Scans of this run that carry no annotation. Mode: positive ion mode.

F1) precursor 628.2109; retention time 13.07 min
149.0469 (0.113) 167.0581 (0.131) 223.0706 (0.336) 224.0692 (0.100) 225.0497 (0.523) 239.0991 (0.103) 267.0047 (0.172) 268.0103 (0.151) 281.0590 (0.272) 283.0598 (0.117) 285.0171 (0.356) 299.0687 (0.329) 300.0695 (0.189) 341.0207 (0.160) 355.0790 (1.000) 356.0812 (0.384) 357.0765 (0.265) 359.0397 (0.138) 371.1116 (0.337) 372.1183 (0.135) 430.1040 (0.104) 625.0541 (0.141)

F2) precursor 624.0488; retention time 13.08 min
393.9801 (0.054) 478.0026 (0.058) 540.0217 (0.128) 558.0331 (0.044) 622.0469 (1.000)

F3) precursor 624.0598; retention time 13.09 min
393.9860 (0.046) 456.0057 (0.042) 478.0096 (0.047) 540.0268 (0.132) 558.0378 (0.056) 622.0549 (1.000)

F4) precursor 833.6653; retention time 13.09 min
95.0883 (0.063) 97.0660 (0.064) 120.9687 (0.096) 133.1063 (0.062) 146.9866 (0.200) 164.0188 (0.064) 184.0795 (0.587) 208.0033 (0.154) 245.2245 (0.070) 289.2334 (0.063) 451.8614 (0.066) 575.5291 (0.246) 576.5250 (0.084) 577.5480 (0.094) 629.5800 (0.069) 651.5605 (0.344) 652.5662 (0.194) 745.5013 (0.065) 774.5500 (0.100) 775.5562 (0.219) 776.5700 (0.068) 833.6644 (1.000)

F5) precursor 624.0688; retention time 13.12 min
478.0179 (0.047) 540.0382 (0.125) 558.0492 (0.048) 622.0668 (1.000)

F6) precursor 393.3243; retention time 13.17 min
131.0034 (0.102) 143.0094 (0.090) 149.0322 (0.205) 153.0079 (0.109) 167.0456 (0.121) 168.0034 (0.094) 169.0304 (0.093) 175.0063 (0.094) 184.0842 (0.707) 184.9970 (0.122) 185.0899 (0.183) 209.1182 (0.107) 226.9667 (0.090) 243.1038 (0.094) 264.2895 (0.181) 264.3210 (0.100) 265.2966 (0.115) 309.1541 (0.091) 313.1882 (0.090) 331.1938 (0.125) 346.8567 (0.088) 393.3247 (1.000)

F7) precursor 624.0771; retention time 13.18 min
478.0212 (0.049) 540.0425 (0.142) 622.0728 (1.000)

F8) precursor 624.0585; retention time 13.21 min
393.9870 (0.042) 478.0095 (0.061) 540.0269 (0.139) 558.0382 (0.054) 622.0543 (1.000)

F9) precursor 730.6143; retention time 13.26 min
123.1224 (0.051) 135.1237 (0.068) 151.1531 (0.052) 184.0826 (0.309) 247.2548 (0.068) 265.2656 (0.079) 294.3298 (0.117) 295.3325 (0.057) 307.3157 (0.124) 308.3077 (0.073) 313.2887 (0.077) 339.3072 (1.000) 340.3093 (0.356) 341.3083 (0.058) 367.3404 (0.116) 368.3400 (0.055) 392.3165 (0.100) 466.3456 (0.071) 486.0013 (0.050) 549.5023 (0.051) 589.5791 (0.139) 590.5871 (0.067)

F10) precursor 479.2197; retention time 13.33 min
161.0605 (0.097) 167.0383 (0.086) 172.1220 (0.083) 184.8949 (0.086) 189.0884 (0.090) 195.0747 (0.089) 195.1718 (0.078) 203.1098 (0.072) 206.8922 (0.089) 211.0385 (0.130) 228.0412 (0.087) 228.0742 (0.080) 235.2199 (0.086) 258.0299 (0.092) 297.2503 (0.084) 306.9971 (0.100) 320.2357 (0.075) 423.1518 (0.092) 441.3105 (0.126) 446.3681 (0.096) 477.3215 (0.084) 479.2215 (1.000)

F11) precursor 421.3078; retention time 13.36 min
108.0470 (0.107) 124.9953 (0.114) 130.9811 (0.110) 131.0016 (0.128) 149.0295 (0.315) 155.0118 (0.119) 173.0125 (0.127) 173.0530 (0.110) 180.0251 (0.114) 184.0641 (0.107) 184.9884 (0.116) 187.1485 (0.125) 191.0134 (0.136) 205.8539 (0.123) 309.1833 (0.159) 310.1837 (0.136) 321.1826 (0.118) 334.1713 (0.107) 361.2196 (0.127) 365.2472 (0.186) 366.2397 (0.114) 421.3103 (1.000)

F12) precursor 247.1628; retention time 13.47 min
107.0579 (0.097) 108.0419 (0.078) 124.0579 (0.117) 124.0849 (1.000) 125.0817 (0.160) 135.9605 (0.070) 148.0860 (0.328) 149.0094 (0.099) 149.1331 (0.105) 152.0554 (0.064) 159.0987 (0.090) 162.1367 (0.090) 165.1105 (0.220) 175.1441 (0.058) 188.0995 (0.064) 189.0631 (0.069) 189.1150 (0.084) 191.0305 (0.075) 204.1100 (0.096) 204.1754 (0.073) 205.1223 (0.075) 206.1370 (0.063)

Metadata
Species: Homo sapiens
Acquired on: maXis
Preparation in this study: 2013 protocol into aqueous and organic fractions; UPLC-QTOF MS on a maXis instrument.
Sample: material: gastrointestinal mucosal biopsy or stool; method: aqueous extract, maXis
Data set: Human dataset
MassIVE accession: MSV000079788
